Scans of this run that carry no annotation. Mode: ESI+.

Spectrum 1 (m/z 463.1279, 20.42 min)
m/z 128.9528  100, 193.0117  75, 270.0385  40, 369.9136  40, 341.3218  39, 121.9251  37, 109.0991  37, 294.8147  36, 423.8809  35, 186.0511  33

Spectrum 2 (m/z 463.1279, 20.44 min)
m/z 445.3734  100, 446.1662  48, 444.3217  29, 403.3900  18, 255.1960  13, 454.8185  12, 378.1577  12, 193.0202  12, 333.1465  9, 360.9820  9, 419.4010  8, 405.2869  8, 318.3075  8, 427.3638  7, 407.2271  7, 297.2756  7, 371.1611  6, 418.6966  6

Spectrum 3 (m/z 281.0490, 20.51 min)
m/z 263.2089  100, 264.1802  61, 245.1871  33, 246.1850  27, 151.1036  4, 170.0984  3, 142.1278  3, 121.0362  3, 262.2906  3

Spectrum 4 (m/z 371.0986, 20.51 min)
m/z 355.0687  100, 285.0089  94, 266.9983  93, 195.0356  81, 281.0502  15, 116.9675  14, 268.9492  7, 149.0445  6, 299.0605  5, 310.9962  5, 339.0380  4, 315.1584  4, 286.2105  4, 329.0066  3, 268.9775  3

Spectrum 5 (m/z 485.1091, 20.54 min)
m/z 242.2144  100, 243.2236  100, 133.0159  16, 351.2346  6, 467.3699  6, 466.4128  4, 244.2665  4, 333.1713  3

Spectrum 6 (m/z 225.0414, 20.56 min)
m/z 209.0282  100, 211.0076  12, 207.0320  5, 182.1534  5, 208.0318  4, 166.9566  4, 207.1848  3, 168.1376  3, 165.0548  3, 207.1493  3

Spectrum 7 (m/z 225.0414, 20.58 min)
m/z 208.9406  100, 207.0903  26, 210.8995  9, 208.0971  8, 151.1354  3, 183.1378  3

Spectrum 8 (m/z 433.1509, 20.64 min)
m/z 377.1284  100, 335.1918  76, 279.1149  31, 321.0686  28, 271.2302  11, 215.1134  11, 244.9990  9, 223.0318  7

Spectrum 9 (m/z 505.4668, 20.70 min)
m/z 264.1890  100, 487.5280  30, 488.3647  20, 445.1605  13, 446.3177  7, 429.1899  5, 447.2802  5, 419.6900  5, 489.3173  3, 198.9779  3

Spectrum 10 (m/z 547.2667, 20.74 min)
m/z 491.1269  100, 529.5029  85, 530.3660  49, 528.7288  28, 487.4955  17, 462.1812  15, 488.8978  12, 489.6507  12, 502.6074  11, 486.8148  11, 503.3468  10, 538.2771  10, 505.4343  9, 527.9127  9, 465.2520  9, 519.4610  9, 511.5125  8, 293.2086  8

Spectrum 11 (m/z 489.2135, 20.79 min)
m/z 377.0903  100, 489.2147  99, 433.1522  54, 321.0277  53, 147.0202  14, 117.0096  4, 400.9844  3

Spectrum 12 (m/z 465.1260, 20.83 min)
m/z 447.4031  100, 171.1065  38, 405.3521  25, 448.3552  22, 259.1165  22, 283.3072  19, 172.1287  19, 446.4321  17, 407.4478  12, 271.2949  10, 391.1274  9, 404.2359  8, 419.4198  8, 409.2733  7, 177.0520  6, 406.4017  6, 380.8395  6, 347.3330  6

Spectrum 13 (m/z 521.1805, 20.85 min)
m/z 503.4605  100, 461.4080  60, 504.4809  41, 502.6524  23, 463.3397  22, 280.2803  20, 485.5450  14, 267.2103  10, 436.1280  10, 407.4663  9, 477.3586  9, 484.6636  8, 405.4696  8, 240.1315  7, 445.2115  7, 463.9852  7, 512.8792  6, 205.1070  6

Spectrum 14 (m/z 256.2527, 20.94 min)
m/z 239.1770  100, 221.1650  51, 238.1638  43, 220.1689  23, 219.1964  8

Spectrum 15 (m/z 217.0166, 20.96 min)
m/z 157.0607  100, 199.1273  75, 173.0589  69, 155.0905  56, 158.0743  24, 175.9579  22, 161.0386  14, 129.0527  13, 174.9931  11, 133.0518  10, 198.0638  8, 114.9611  6, 159.0582  5, 147.1023  4, 105.0645  4, 156.0992  4, 135.0446  4, 162.9598  4

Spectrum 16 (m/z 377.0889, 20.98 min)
m/z 321.0546  100, 279.1299  17, 345.1805  6, 359.2970  6, 223.0150  4, 215.1798  3, 317.1731  3

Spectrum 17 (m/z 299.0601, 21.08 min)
m/z 95.0851  100, 211.0561  94, 128.9524  86, 199.0703  74, 158.9959  57

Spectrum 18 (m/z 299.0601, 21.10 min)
m/z 283.0721  100, 281.1717  45, 282.2700  19, 253.1757  14, 199.0852  10, 239.1790  9, 263.2598  8, 264.2725  6, 257.1923  6, 271.2477  5, 289.9699  4, 243.1692  4, 255.2515  4, 280.2297  3, 215.2054  3, 211.1089  3, 225.0283  3

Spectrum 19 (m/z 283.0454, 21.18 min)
m/z 265.2451  100, 247.2426  47, 266.2385  17, 248.2104  9, 264.2629  4

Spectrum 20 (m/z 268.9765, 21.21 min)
m/z 251.2103  100, 233.2327  33, 237.1679  28, 219.1992  23, 252.1451  19, 213.2166  13, 128.1575  13, 156.0996  12, 199.1540  12, 186.9709  11, 212.1910  10, 123.0795  10, 170.1576  9, 149.0722  9, 171.2063  9, 238.1967  8, 227.1750  8, 209.2062  8

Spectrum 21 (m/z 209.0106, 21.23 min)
m/z 192.9519  100, 191.0882  94, 149.1093  24, 193.8836  16, 168.0401  14, 125.0450  11, 151.1558  9, 111.0765  9, 181.2050  8, 121.0886  8, 134.9011  6, 167.1863  5, 195.0963  4, 192.0626  4, 81.0318  4, 95.1037  4, 163.1590  3, 123.1032  3

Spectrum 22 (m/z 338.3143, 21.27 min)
m/z 321.3583  100, 320.2986  74, 226.1175  41, 268.1664  29, 278.1709  23, 282.2138  21, 237.1238  20, 254.1973  18, 296.3564  17, 240.0829  14, 212.0843  13, 279.1199  13, 171.9756  12, 323.0910  12, 336.2704  10, 198.1396  10, 165.0177  9, 302.3092  9

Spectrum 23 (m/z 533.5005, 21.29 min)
m/z 280.2343  100, 254.2530  50, 263.2161  13, 533.4943  11, 245.2719  7, 515.4506  6, 516.5228  6, 473.5254  5, 524.9965  4

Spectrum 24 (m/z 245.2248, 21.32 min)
m/z 175.1050  100, 161.0945  83, 147.0374  65, 189.1278  63, 176.1021  58, 163.0779  55, 245.2209  50, 162.0933  38, 133.0073  34, 149.0355  32, 190.1285  31, 121.0055  31, 203.1742  23, 164.0796  22, 148.0910  22, 135.0430  21, 123.0128  17, 217.1716  14

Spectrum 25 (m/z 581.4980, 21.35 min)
m/z 563.5297  100, 564.3090  77, 521.4133  52, 302.3174  42, 522.3609  32, 441.7028  30, 507.4954  27, 523.4430  26, 440.7712  23, 545.4854  22, 484.2141  22, 537.2962  21, 465.5326  19, 538.2478  18, 562.8956  18, 442.4618  17, 407.4510  16, 500.3456  16

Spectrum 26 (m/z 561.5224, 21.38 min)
m/z 281.1926  100, 282.2077  57, 280.2069  56, 264.1664  17, 263.1922  10, 265.2545  9, 246.1499  9, 245.1458  5, 247.1631  4

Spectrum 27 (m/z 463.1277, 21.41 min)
m/z 128.9531  100, 405.3324  90, 257.0345  52, 381.4096  38, 351.8683  33, 281.8813  33, 242.9777  32, 437.3714  30, 154.1525  29, 318.2023  28, 92.1152  27, 234.7324  27, 298.0595  27, 318.2318  26, 113.8837  26, 107.8798  26, 151.1487  24

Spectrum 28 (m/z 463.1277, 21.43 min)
m/z 445.3844  100, 446.2922  44, 419.2344  30, 444.3924  27, 318.3561  21, 405.3459  19, 403.3401  19, 401.4294  18, 257.0221  16, 375.4153  10, 427.2610  9, 417.4012  7, 379.1413  7, 255.2183  7, 302.3644  7, 385.4354  6, 428.4143  6, 420.4542  6

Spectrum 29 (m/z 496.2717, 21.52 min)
m/z 184.0726  100, 104.1063  45, 217.0172  26, 364.0171  19, 128.9533  9, 478.3299  9, 472.7602  7, 93.9045  6, 405.8741  6, 467.4860  6, 465.8439  6, 256.0148  6, 111.8402  5

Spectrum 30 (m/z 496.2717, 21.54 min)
m/z 302.2495  100, 478.4074  87, 216.9470  66, 479.3864  55, 184.0629  16, 440.3568  15, 477.5182  10, 255.2210  9, 410.9329  8, 104.0049  7, 242.2708  7, 436.3233  6, 437.2825  6, 254.2092  4, 452.3487  4, 460.4326  4, 324.3453  3

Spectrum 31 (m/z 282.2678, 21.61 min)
m/z 264.2686  100, 246.2526  45, 265.2368  13, 247.2256  6, 222.2553  4

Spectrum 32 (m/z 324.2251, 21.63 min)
m/z 306.3429  100, 307.2743  48, 264.2580  22, 268.2114  17, 254.2405  15, 288.3221  14, 278.2121  13, 267.2202  11, 289.2858  10, 248.2559  8, 212.1832  8, 222.2218  8, 177.0893  7, 281.3285  7, 269.1409  7, 277.2680  7, 236.1835  6, 266.1166  6

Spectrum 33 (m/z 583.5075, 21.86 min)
m/z 565.4846  100, 460.3510  57, 498.2245  50, 566.3047  48, 219.2138  34, 446.0356  32, 483.3323  31, 523.3203  29, 304.1544  21, 547.2233  20, 525.9619  18, 421.1288  17, 522.3856  16, 451.2749  16, 539.1271  15, 521.2826  14, 571.7786  14, 478.2530  13

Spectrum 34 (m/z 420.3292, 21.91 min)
m/z 403.2758  100, 171.0620  55, 266.2547  24

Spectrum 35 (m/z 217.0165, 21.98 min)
m/z 133.0369  100, 147.0612  76, 156.9826  57, 199.0402  52, 119.0173  47, 161.0346  45, 155.0739  40, 173.0528  39, 175.1345  34, 105.0749  11, 176.0019  11, 111.0653  7, 158.0038  7, 199.9216  6, 129.0555  6, 131.0690  5, 115.0608  4, 189.2127  4

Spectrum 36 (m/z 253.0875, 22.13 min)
m/z 235.1929  100, 210.9491  50, 194.9475  45, 192.9466  37, 234.1862  26, 59.0317  20, 196.1050  19, 207.1395  18, 236.1809  16, 217.1374  16, 123.0009  9, 138.0811  8, 179.0627  7, 168.8896  6, 176.9355  6, 111.0336  5, 137.1445  5, 151.1027  5

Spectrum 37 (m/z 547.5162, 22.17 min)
m/z 280.2198  100, 268.2062  38, 263.1912  13, 245.1784  7

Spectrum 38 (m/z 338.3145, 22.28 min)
m/z 172.0069  100, 128.9533  100, 296.3341  79, 186.0216  78, 123.1166  62, 135.1157  59, 121.1016  59, 220.9957  57, 109.1008  57, 97.0998  52, 260.1710  46, 220.2104  44, 107.8770  41

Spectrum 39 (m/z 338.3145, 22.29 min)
m/z 320.3024  100, 321.3133  97, 278.2999  31, 296.2363  27, 240.2022  21, 268.2769  19, 226.0970  18, 254.0094  17, 125.1098  17, 270.1925  15, 279.3088  15, 200.1962  14, 262.3094  14, 280.1706  11, 197.9818  11, 242.1111  10, 264.2336  9, 302.2971  8

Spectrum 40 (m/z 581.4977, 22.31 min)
m/z 563.4008  100, 564.4958  65, 521.1801  45, 496.9427  34, 496.1124  24, 499.1292  21, 565.3120  19, 302.1548  18, 572.3677  18, 522.4456  18, 524.3740  17, 500.1633  16, 447.0861  16, 523.2867  16, 398.8800  15, 493.5477  14, 314.1449  13, 546.4565  12

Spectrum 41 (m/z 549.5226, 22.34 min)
m/z 281.1992  100, 282.2202  57, 280.2202  50, 269.2406  30, 270.2363  15, 531.4379  14, 268.1926  14, 264.1730  12, 265.2635  10, 489.3426  7, 246.1732  7, 464.2652  6, 532.4415  6, 263.2920  5, 245.1849  5, 465.3282  4, 461.2499  4, 491.4016  3

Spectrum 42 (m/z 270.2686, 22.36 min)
m/z 253.2083  100, 235.1997  51, 252.2155  16, 234.1976  9, 233.1993  7

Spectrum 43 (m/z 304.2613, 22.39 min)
m/z 202.1301  100, 287.2355  70, 201.1273  67, 269.2240  26, 174.1005  25, 221.1900  12, 216.9029  11, 203.1782  10, 185.1309  10, 118.9005  9, 131.0793  9

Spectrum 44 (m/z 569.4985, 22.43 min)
m/z 551.3803  100, 483.3206  77, 509.2231  58, 552.4407  55, 511.3665  50, 553.4893  43, 465.3132  37, 484.3198  36, 561.1570  35, 302.3375  33, 525.2291  30, 510.2708  26, 485.2423  26, 303.1773  18, 283.3125  17, 526.1447  17, 533.5638  16, 395.3838  16

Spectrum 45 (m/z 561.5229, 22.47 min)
m/z 281.2167  100, 282.2105  56, 280.2086  47, 544.4698  17, 264.1630  15, 543.5140  14, 265.2424  9, 263.1967  8, 246.2336  6, 501.3277  5, 461.3262  4, 245.1792  4, 526.4835  3, 477.0889  3

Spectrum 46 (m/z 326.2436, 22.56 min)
m/z 308.3576  100, 309.2710  31, 267.2489  29, 291.3095  20, 290.3085  17, 266.1316  12, 284.1708  10, 191.1839  7, 192.2161  6, 251.0251  5, 141.1131  5, 299.1919  5, 212.2078  4, 109.0312  4, 289.3557  4, 280.2659  4, 123.0379  4, 228.0877  4

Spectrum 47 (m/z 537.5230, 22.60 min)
m/z 269.2105  100, 268.2094  57, 270.2038  50, 520.2714  9, 519.4905  7, 252.1999  3

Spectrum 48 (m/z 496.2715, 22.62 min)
m/z 479.4051  100, 478.4109  62, 216.9407  48, 302.2447  42, 283.1133  41, 436.3611  14, 414.1463  13, 440.3551  10, 477.4896  8, 438.4713  7, 452.5016  7, 437.5291  6, 487.9174  6, 104.0743  5, 411.2399  5, 420.2302  5, 382.2239  5, 184.0426  5

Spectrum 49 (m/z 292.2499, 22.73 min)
m/z 275.2354  100, 274.1787  60, 257.2271  50, 275.1990  42, 274.2499  41, 206.9736  39, 164.1079  36, 196.1697  34, 277.7067  33, 269.8957  28, 121.0996  28, 224.1041  27, 229.9976  27, 139.8618  25, 99.9840  24, 272.0121  23

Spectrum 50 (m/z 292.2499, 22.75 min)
m/z 275.2623  100, 274.2182  36, 257.2281  27, 151.1922  8, 206.9915  7, 177.1234  6, 122.9650  6, 263.9855  5, 232.2958  5, 163.0946  5, 179.1333  5, 209.1698  5, 276.1357  5, 236.1725  4, 196.1558  4, 208.2147  4, 180.1008  4, 219.1526  4

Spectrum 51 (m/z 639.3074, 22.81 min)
m/z 583.2466  100, 527.1841  30, 582.2441  21, 639.3100  15, 526.1817  15, 394.0885  8, 395.0905  7, 393.0854  4

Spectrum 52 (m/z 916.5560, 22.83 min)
m/z 581.2410  100, 637.3024  29, 525.1777  22, 393.0810  6, 708.9799  5, 780.4713  4, 608.8355  4, 375.7901  4, 157.8274  3

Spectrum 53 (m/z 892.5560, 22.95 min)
m/z 581.2411  100, 637.3033  33, 525.1783  22, 256.2627  13, 393.0853  6

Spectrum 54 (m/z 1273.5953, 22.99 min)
m/z 581.2399  100, 637.3029  29, 525.1760  27, 393.0832  7, 337.0239  6, 658.4774  5, 836.0105  5, 914.2571  5, 886.7246  4, 469.0960  4, 241.7555  4, 240.0967  4, 212.0652  4, 237.7698  4, 884.5203  4, 213.2540  4, 115.0182  4, 109.0987  4

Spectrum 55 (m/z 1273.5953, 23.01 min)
m/z 637.3373  100, 581.2548  39, 525.2092  14

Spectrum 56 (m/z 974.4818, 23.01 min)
m/z 637.4234  100, 654.4197  22, 659.4050  15, 832.7931  15, 880.2731  12, 581.4321  9, 335.2616  9, 761.6570  8, 656.3167  8, 858.4100  8, 856.6210  7, 683.3436  7, 957.9446  6, 657.3547  6, 269.2268  6, 825.7650  5, 638.3073  5, 655.6459  5

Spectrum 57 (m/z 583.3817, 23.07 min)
m/z 527.1840  100, 219.1738  67, 526.1818  24, 395.0902  17, 394.0887  15, 471.1217  10, 338.0263  7, 393.0849  7, 339.0274  6, 470.1196  6, 337.0229  5

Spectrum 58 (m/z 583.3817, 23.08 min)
m/z 527.2468  100, 526.3569  39, 219.1347  37, 525.3113  4

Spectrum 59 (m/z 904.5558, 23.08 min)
m/z 581.2411  100, 525.1781  55, 393.0853  28, 337.0229  18, 637.3033  9, 469.1167  9

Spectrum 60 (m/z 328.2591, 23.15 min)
m/z 255.1487  100, 309.2266  55, 310.2602  44, 256.1752  43, 267.2194  16, 273.2003  9, 311.2849  5, 274.2424  5

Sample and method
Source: Homo sapiens
Acquired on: LTQ Orbitrap Velos
Preparation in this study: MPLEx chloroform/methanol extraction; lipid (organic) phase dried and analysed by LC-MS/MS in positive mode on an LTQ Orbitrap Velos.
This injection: method: lipidomics, positive mode; material: Calu-3 2B4 cells; time: 7 hours; treatment: MERS-CoV delta4b mutant infection
Study: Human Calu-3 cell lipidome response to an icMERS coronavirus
